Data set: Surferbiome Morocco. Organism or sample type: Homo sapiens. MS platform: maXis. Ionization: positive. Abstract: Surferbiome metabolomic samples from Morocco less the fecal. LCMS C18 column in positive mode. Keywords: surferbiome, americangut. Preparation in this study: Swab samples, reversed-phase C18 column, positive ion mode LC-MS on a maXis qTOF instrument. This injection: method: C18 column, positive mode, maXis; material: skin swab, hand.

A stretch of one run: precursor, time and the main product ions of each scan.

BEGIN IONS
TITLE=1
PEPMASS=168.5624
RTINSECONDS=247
105.0368 100
157.0540 57
151.0974 35
166.0548 30
112.9939 27
149.0956 25
113.9977 23
115.8709 22
141.0540 22
158.0690 20
151.0192 18
155.0322 18
108.9837 17
131.0031 16
END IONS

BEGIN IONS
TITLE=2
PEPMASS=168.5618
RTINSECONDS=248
157.0512 100
105.0405 51
91.0578 49
161.9967 48
167.0578 48
98.1070 46
109.0272 43
96.9977 42
109.1040 42
106.0399 41
112.9960 39
125.0587 38
139.0544 38
151.0289 36
END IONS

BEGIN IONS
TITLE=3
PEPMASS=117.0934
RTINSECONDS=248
75.0253 100
79.0359 88
99.0208 83
END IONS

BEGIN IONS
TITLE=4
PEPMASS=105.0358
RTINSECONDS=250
105.0364 100
99.7778 9
76.5533 1
END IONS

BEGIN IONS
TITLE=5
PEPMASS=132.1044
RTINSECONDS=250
132.1045 100
86.0991 74
79.8918 21
115.0527 16
113.9674 15
86.8695 6
END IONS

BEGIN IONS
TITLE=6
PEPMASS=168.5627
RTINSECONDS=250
105.0365 100
166.0624 97
152.1130 50
157.0558 45
123.0991 42
123.0815 40
109.0998 39
158.0364 39
151.0802 37
123.1401 34
121.0981 33
135.0795 31
101.0247 29
125.0631 27
END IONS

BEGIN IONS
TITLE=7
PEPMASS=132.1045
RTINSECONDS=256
132.1043 100
86.0990 100
113.9680 17
75.0787 16
85.9659 13
120.9626 12
101.0227 9
91.0578 7
END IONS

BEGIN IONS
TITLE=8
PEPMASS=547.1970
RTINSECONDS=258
337.1071 100
338.1104 20
233.0796 14
221.1420 11
133.0887 9
177.1154 8
89.0610 6
544.3809 6
102.0691 5
251.1622 5
415.2242 5
333.1690 5
339.1124 5
545.3568 5
END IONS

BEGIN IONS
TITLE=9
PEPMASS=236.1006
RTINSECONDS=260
236.0995 100
217.1055 50
130.0494 39
97.0645 39
93.0682 37
115.0764 37
215.0338 37
227.0882 36
85.1166 35
219.0370 34
119.0921 33
165.0499 33
163.0335 32
213.1143 32
END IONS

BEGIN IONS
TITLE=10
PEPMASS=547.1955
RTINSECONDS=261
337.1079 100
338.1091 23
233.0843 11
544.3665 10
339.1121 7
133.0852 5
137.0668 5
234.0877 4
275.1658 4
280.2473 4
545.2661 4
155.0941 4
283.1448 4
337.1682 4
END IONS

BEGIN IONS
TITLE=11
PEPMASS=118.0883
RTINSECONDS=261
118.0888 100
100.0779 18
110.6209 14
77.5742 8
86.2223 1
END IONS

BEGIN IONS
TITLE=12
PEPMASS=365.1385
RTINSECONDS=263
365.1370 100
293.0849 14
345.2423 13
363.2161 12
237.0174 11
358.1851 11
224.0367 9
332.1926 9
277.0981 9
318.0330 9
181.1075 8
348.2627 8
363.1556 8
172.1107 8
END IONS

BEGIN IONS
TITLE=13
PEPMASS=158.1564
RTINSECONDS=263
158.1560 100
141.1248 22
116.0057 18
141.0941 16
111.0792 15
120.9888 8
81.0706 6
END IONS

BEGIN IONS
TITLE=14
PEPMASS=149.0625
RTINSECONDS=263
149.0620 100
105.0363 22
121.1034 3
145.0433 3
115.0656 3
121.0370 3
130.0311 2
119.0572 2
130.0062 2
117.9795 2
142.9490 2
142.9680 2
106.1428 1
END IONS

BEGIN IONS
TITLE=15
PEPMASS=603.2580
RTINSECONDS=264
365.1362 100
261.1092 40
366.1460 28
168.1078 22
177.1138 20
184.0756 20
159.1161 20
262.1155 20
133.0914 19
408.0587 19
275.1790 17
397.2137 16
327.2173 16
140.1089 15
END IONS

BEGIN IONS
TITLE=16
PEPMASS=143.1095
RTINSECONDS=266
143.1094 100
112.9389 33
80.0144 31
83.0875 25
END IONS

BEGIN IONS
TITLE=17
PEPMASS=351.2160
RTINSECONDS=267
351.2169 100
349.2045 33
173.1186 23
211.1380 17
167.1091 15
349.1959 15
119.0874 14
254.2036 14
175.1515 13
125.0998 13
158.1063 13
190.1031 13
242.7548 13
161.0618 12
END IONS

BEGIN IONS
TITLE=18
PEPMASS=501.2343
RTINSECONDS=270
261.1136 100
201.1291 78
261.1509 37
262.1171 27
143.0891 21
243.1674 20
441.2035 19
183.1198 18
351.1812 17
117.0733 16
483.3466 16
245.1484 15
202.1344 15
175.1440 15
END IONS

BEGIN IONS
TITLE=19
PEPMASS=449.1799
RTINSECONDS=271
449.1798 100
333.0988 25
447.2541 10
245.1422 7
413.2070 6
447.2714 6
183.1230 6
439.7264 5
107.0480 5
253.0809 5
209.1140 5
260.1332 5
311.1653 5
83.0695 5
END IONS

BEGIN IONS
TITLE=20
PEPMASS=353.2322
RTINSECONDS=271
353.2333 100
351.2190 24
123.0817 15
221.1129 13
333.2053 12
83.0877 11
335.2466 11
223.1067 11
227.1390 11
275.1990 11
282.0816 11
139.0499 11
165.1009 11
151.1000 10
END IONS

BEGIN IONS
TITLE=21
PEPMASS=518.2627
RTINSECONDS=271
441.2109 100
321.1722 72
483.2635 67
261.1546 54
233.0785 50
201.1347 42
501.3265 41
95.0500 37
501.2740 35
442.2124 34
280.2341 33
188.1041 32
445.0672 32
177.1173 31
END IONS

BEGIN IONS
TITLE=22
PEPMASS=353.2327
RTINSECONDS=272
353.2315 100
351.2174 28
235.1350 16
193.0914 11
147.1183 11
188.0942 8
270.8860 8
128.1543 8
242.1887 8
290.0686 8
216.0404 7
238.0826 7
239.1819 7
116.0743 7
END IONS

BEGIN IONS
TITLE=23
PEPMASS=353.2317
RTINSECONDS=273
353.2306 100
351.2166 19
152.1032 15
305.1212 10
252.1257 10
336.2249 10
123.1168 10
83.0531 9
151.1486 9
347.1728 9
193.0941 9
143.0749 8
105.0364 8
125.0609 8
END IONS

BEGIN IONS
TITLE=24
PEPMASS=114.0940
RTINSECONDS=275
114.0931 100
90.9478 9
96.2669 6
90.1439 1
101.7934 1
END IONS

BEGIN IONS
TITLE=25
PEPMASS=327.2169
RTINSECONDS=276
293.2160 100
291.1982 94
93.0700 66
157.1236 60
137.1016 56
273.1851 56
263.2037 50
275.2032 42
98.9792 37
143.1158 36
107.0860 36
139.0791 36
111.0469 35
199.1393 33
END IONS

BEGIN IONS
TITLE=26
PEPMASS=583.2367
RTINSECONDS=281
583.2323 100
523.2125 63
337.1060 54
463.1996 43
133.0885 36
461.7453 35
191.1544 32
216.1922 31
537.7725 30
243.1609 29
267.1630 29
227.1327 28
226.8752 26
514.1638 26
END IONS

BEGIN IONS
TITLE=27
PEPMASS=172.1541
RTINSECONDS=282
172.1533 100
128.1087 31
142.1267 24
114.0945 17
125.0981 13
100.0460 13
131.0098 12
155.1088 12
154.0042 12
143.1269 11
104.0783 11
109.1040 11
140.1088 11
130.9689 11
END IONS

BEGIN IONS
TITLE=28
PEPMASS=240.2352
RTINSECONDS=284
240.2351 100
163.0784 28
105.0367 7
183.1772 6
164.0821 5
139.0790 3
223.1331 3
217.1315 2
219.8169 2
173.9593 2
199.0842 2
95.0864 2
123.0462 2
189.1206 2
END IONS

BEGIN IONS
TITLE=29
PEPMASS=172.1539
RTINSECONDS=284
172.1534 100
128.1129 47
108.1138 32
121.0063 31
162.0322 30
142.1242 27
151.0192 24
137.1017 23
140.1076 23
100.0734 23
136.9039 23
91.0578 22
95.0862 22
143.1225 22
END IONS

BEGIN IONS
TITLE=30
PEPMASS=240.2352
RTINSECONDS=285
240.2350 100
163.0782 45
105.0358 15
164.0795 10
205.1260 5
123.0441 4
153.1372 3
109.1065 3
117.0950 3
133.1024 3
195.1215 3
123.1169 3
130.1150 3
163.1001 3
END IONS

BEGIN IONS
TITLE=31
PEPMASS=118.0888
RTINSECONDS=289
118.0886 100
81.8619 16
107.5113 14
99.0704 8
116.2543 1
END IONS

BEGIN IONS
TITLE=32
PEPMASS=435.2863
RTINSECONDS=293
435.2889 100
433.1556 51
403.1003 39
404.1067 30
225.1141 28
433.2558 27
139.0550 23
234.0877 20
387.2422 18
243.0650 18
133.1070 17
289.0866 17
367.1151 16
111.0960 16
END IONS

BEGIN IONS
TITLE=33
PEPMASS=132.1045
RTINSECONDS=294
132.1045 100
86.0977 55
85.0359 11
END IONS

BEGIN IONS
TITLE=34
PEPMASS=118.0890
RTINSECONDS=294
118.0876 100
118.1242 8
END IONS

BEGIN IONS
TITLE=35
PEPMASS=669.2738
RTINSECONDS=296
669.2747 100
337.1088 38
253.1613 36
609.2488 31
351.2173 28
549.2352 26
356.2483 25
355.2442 24
667.3207 23
210.1385 20
353.1966 19
353.2275 19
352.2189 17
429.2106 17
END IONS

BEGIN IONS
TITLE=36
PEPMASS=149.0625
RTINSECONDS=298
149.0622 100
105.0363 51
106.0425 8
87.0048 4
108.9401 2
END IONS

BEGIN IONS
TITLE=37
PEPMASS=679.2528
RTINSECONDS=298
365.1370 100
337.1068 43
366.1399 27
677.3713 10
367.1369 10
351.2166 9
338.1079 8
367.2064 8
335.1819 7
365.1938 6
424.2541 6
337.2424 6
339.1141 5
329.2003 5
END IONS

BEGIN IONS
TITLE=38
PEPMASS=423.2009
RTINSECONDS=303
423.2034 100
402.1854 17
391.1519 17
87.0480 16
317.2290 16
155.1065 16
173.1319 16
383.6945 16
93.0700 15
293.1407 15
401.2690 15
221.1276 15
421.2613 15
109.0314 14
END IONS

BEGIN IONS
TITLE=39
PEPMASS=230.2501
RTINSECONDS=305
230.2503 100
149.0638 4
212.2394 2
188.0858 2
150.0668 2
212.1044 2
115.0826 2
218.0667 2
198.1372 2
121.1024 2
109.1123 2
193.9236 2
184.1968 2
165.7960 2
END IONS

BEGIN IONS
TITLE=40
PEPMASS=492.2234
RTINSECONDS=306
149.0625 100
117.0942 56
341.1039 46
193.0890 27
194.0905 12
105.0358 10
342.1047 9
475.2018 8
265.1105 8
476.2035 6
211.0965 5
150.0713 5
207.0645 5
193.0499 5
END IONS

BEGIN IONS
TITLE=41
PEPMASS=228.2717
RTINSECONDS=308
228.2705 100
149.0624 24
211.1002 10
105.0334 10
209.1926 6
204.8754 6
125.1010 6
191.1462 5
216.0637 5
191.1870 5
135.1185 5
193.1466 5
127.9316 5
209.0620 5
END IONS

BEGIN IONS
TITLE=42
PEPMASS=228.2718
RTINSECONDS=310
228.2719 100
149.0631 58
211.0970 29
209.1582 24
153.1316 20
105.0362 19
150.0664 17
151.1137 15
99.0801 13
121.1091 13
175.1543 12
109.0978 12
111.0834 12
153.0953 12
END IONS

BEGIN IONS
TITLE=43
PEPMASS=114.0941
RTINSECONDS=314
114.0932 100
79.0289 10
99.1019 10
END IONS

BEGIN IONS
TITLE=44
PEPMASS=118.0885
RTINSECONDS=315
118.0877 100
91.0540 22
115.0059 16
END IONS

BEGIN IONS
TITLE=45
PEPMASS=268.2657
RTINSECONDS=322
268.2661 100
251.2016 16
223.1449 8
109.1227 8
175.1726 8
127.0763 7
95.1002 7
133.1023 7
253.1788 7
185.1180 7
209.1244 7
113.0614 7
155.0720 7
222.1987 6
END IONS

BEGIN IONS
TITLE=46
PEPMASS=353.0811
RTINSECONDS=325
353.0809 100
293.2258 11
107.0850 10
151.0950 10
135.1004 9
180.0765 9
175.1649 8
191.1188 8
319.2289 8
300.0455 8
81.0742 8
310.2471 8
246.1927 8
337.1755 8
END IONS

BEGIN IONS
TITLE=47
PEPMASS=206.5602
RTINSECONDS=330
105.0353 100
195.0508 38
197.0138 36
160.9945 35
179.0016 22
198.0142 21
106.0363 17
196.1189 14
108.9629 14
177.0377 14
186.0387 14
195.1102 14
134.8371 13
182.1234 13
END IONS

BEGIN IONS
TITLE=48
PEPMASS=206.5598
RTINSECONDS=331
105.0367 100
195.0577 33
160.9936 31
197.0148 19
179.0031 12
204.0626 10
198.0209 9
161.0671 9
106.0425 8
204.9609 8
200.9905 8
97.0996 7
149.0978 7
166.1035 7
END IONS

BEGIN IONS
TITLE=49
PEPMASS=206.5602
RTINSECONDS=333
105.0351 100
195.0514 36
160.9938 23
197.0145 22
179.0011 21
204.0563 12
122.1087 9
167.0014 9
189.1097 9
198.0540 9
184.0028 9
106.0434 8
182.9733 8
101.0627 8
END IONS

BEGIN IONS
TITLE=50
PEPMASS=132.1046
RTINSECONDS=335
132.1042 100
86.0998 48
87.1013 19
113.9658 15
114.9718 11
105.0765 9
115.9073 7
END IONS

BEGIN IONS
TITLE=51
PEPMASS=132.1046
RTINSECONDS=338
132.1046 100
86.0993 99
87.1030 18
91.0596 12
88.0238 8
END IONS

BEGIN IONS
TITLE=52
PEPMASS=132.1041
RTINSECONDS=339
132.1047 100
86.1008 37
112.0407 8
89.0637 5
END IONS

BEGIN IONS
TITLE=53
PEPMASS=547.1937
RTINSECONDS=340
337.1055 100
233.0815 27
338.1109 21
545.3685 11
389.1958 6
337.2881 6
227.1281 6
337.2382 6
153.0952 5
234.0829 4
100.0479 4
245.1454 4
261.1082 4
339.1104 4
END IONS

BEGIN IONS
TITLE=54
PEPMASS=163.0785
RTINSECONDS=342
163.0779 100
105.0352 26
119.0515 15
132.0151 9
136.0771 9
91.0559 7
126.0945 6
END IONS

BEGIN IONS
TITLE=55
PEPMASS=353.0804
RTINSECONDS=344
351.1223 100
313.1839 64
331.1973 33
85.1020 11
314.1903 11
353.0787 9
121.1047 8
82.0867 7
99.0860 6
316.1568 6
295.1641 6
335.2309 6
147.1287 5
306.6962 5
END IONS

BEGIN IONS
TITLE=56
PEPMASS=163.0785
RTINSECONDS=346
163.0781 100
105.0350 42
119.0547 15
124.0893 11
91.0560 9
120.0527 5
END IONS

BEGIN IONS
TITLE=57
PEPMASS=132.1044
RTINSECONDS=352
86.0981 100
132.1038 63
END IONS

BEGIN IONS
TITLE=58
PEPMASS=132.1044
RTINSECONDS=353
132.1048 100
86.0982 69
100.9569 20
113.9659 19
87.0401 10
END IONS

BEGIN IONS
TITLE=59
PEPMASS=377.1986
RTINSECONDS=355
297.2446 100
149.0615 21
298.2468 20
377.2001 16
175.0178 9
375.2884 9
299.2473 8
143.0749 7
228.0624 6
255.1364 6
305.1803 5
266.2017 5
95.0886 5
348.6671 5
END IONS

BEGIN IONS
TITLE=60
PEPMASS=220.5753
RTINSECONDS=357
209.0689 100
105.0363 89
197.0146 73
218.0737 48
215.0232 42
200.0614 28
106.0404 28
179.0023 27
160.9928 26
161.1326 25
77.1022 25
179.1067 22
95.0654 22
194.9798 21
END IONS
